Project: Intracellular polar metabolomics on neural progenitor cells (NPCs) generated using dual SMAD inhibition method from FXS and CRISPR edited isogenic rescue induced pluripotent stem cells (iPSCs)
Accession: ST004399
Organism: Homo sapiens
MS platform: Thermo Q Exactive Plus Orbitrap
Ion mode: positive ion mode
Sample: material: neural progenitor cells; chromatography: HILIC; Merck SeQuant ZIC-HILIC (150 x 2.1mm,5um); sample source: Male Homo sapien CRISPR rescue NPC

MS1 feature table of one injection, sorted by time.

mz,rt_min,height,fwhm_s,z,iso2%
154.123,14.69,3.5e4,22,-,-
172.169,14.71,4.4e4,38,-,-
120.081,14.71,4.1e4,17,-,-
115.050,14.74,4.1e4,14,-,-
153.091,14.74,3.0e4,13,-,-
617.947,14.76,1.3e5,36,-,-
109.101,14.76,4.7e4,14,-,-
158.118,14.76,4.3e4,88,-,-
128.090,14.76,4.2e4,35,-,-
198.112,14.76,4.1e4,20,-,-
132.150,14.76,4.1e4,90,-,-
123.060,14.79,5.6e4,35,-,-
212.104,14.79,5.1e4,23,-,-
268.118,14.79,4.8e4,29,-,-
122.086,14.79,4.7e4,14,-,-
454.869,14.79,4.4e4,43,-,-
240.142,14.79,4.1e4,52,-,-
137.984,14.79,3.8e4,13,-,-
117.066,14.79,3.1e4,9,-,-
216.087,14.81,3.9e4,7,-,-
280.162,14.81,3.4e4,7,-,-
215.158,14.83,4.2e4,28,-,-
827.754,14.83,3.9e4,22,-,-
152.107,14.83,3.3e4,10,-,-
174.149,14.86,3.4e4,29,-,-
317.934,14.86,3.4e4,14,-,-
279.101,14.88,4.1e4,20,-,-
200.058,14.88,3.7e4,22,-,-
118.082,14.91,7.1e4,45,-,-
706.511,14.91,6.2e4,13,-,-
160.116,14.91,3.6e4,43,-,-
179.118,14.93,4.4e4,41,-,-
188.139,14.93,3.3e4,23,-,-
268.118,14.95,4.7e4,38,-,-
621.192,14.98,6.5e4,28,-,-
313.175,14.98,4.9e4,275,-,-
186.112,14.98,4.1e4,28,-,-
206.067,14.98,3.9e4,101,-,-
120.024,14.98,3.8e4,28,-,-
164.107,14.98,3.3e4,13,-,-
